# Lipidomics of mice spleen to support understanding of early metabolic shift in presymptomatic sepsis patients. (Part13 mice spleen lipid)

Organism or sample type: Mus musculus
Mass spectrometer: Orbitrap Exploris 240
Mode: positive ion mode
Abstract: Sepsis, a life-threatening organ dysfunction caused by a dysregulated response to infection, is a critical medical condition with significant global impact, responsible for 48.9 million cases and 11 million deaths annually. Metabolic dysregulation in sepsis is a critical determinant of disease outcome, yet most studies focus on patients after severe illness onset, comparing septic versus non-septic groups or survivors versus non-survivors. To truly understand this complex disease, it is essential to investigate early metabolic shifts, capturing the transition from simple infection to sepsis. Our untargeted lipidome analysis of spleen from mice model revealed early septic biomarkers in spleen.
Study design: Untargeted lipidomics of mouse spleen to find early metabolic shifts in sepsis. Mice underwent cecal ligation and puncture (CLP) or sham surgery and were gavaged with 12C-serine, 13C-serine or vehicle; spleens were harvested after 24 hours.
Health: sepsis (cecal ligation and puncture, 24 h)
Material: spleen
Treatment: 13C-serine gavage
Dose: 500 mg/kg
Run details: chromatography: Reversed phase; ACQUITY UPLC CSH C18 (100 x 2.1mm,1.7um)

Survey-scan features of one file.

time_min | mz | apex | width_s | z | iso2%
18.02 | 1284.117 | 2.5e5 | 4 | 1 | 54
18.02 | 459.362 | 2.1e5 | 154 | - | -
18.23 | 1331.250 | 4.7e5 | 4 | 1 | 58
18.23 | 710.395 | 1.9e5 | 192 | - | -
18.24 | 473.377 | 2.3e5 | 180 | 1 | -
19.48 | 371.240 | 4.3e5 | 245 | - | -
19.55 | 228.105 | 7.7e5 | 184 | - | -
19.97 | 781.583 | 1.7e5 | 70 | - | -
20.26 | 723.535 | 2.2e5 | 296 | - | -
20.84 | 722.582 | 2.1e5 | 298 | - | -
20.84 | 243.942 | 2.1e5 | 161 | - | -
20.97 | 216.923 | 3.3e5 | 221 | - | -
20.98 | 420.885 | 1.7e5 | 55 | - | -
20.99 | 217.105 | 3.2e5 | 67 | - | -
21.00 | 304.300 | 5.1e5 | 7 | 1 | -
21.00 | 295.957 | 5.0e5 | 8 | - | -
21.00 | 488.301 | 4.7e5 | 3 | - | -
21.00 | 368.425 | 3.8e5 | 6 | 1 | -
21.00 | 810.602 | 2.0e5 | 3 | - | -
21.02 | 362.926 | 4.2e5 | 7 | - | -
21.02 | 257.197 | 1.7e5 | 7 | - | -
21.03 | 226.951 | 1.4e6 | 8 | 1 | -
21.03 | 430.914 | 6.3e5 | 6 | 1 | -
21.03 | 272.944 | 5.0e5 | 7 | 1 | 14
21.03 | 498.901 | 3.4e5 | 7 | - | -
21.03 | 566.889 | 3.3e5 | 5 | - | -
21.03 | 395.411 | 3.3e5 | 3 | - | -
21.03 | 242.925 | 2.7e5 | 6 | - | -
21.03 | 702.864 | 2.2e5 | 5 | - | -
21.03 | 279.179 | 2.1e5 | 5 | - | -
21.03 | 544.894 | 1.7e5 | 6 | - | -
21.04 | 288.922 | 7.7e5 | 11 | - | -
21.04 | 408.919 | 2.7e5 | 7 | 1 | -
21.04 | 634.876 | 2.5e5 | 5 | - | -
21.04 | 304.895 | 2.4e5 | 9 | - | -
21.04 | 492.884 | 2.1e5 | 7 | - | -
21.04 | 220.935 | 1.9e5 | 17 | - | -
21.04 | 560.871 | 1.8e5 | 7 | - | -
21.04 | 628.859 | 1.7e5 | 5 | - | -
21.04 | 476.907 | 1.6e5 | 7 | - | -
21.05 | 424.897 | 2.9e5 | 8 | - | -
21.11 | 736.543 | 2.4e5 | 3 | 1 | -
21.18 | 513.843 | 5.0e5 | 3 | - | -
21.18 | 379.014 | 2.0e5 | 3 | 1 | -
21.38 | 736.543 | 1.8e5 | 3 | - | -
21.77 | 201.008 | 1.8e5 | 4 | - | -
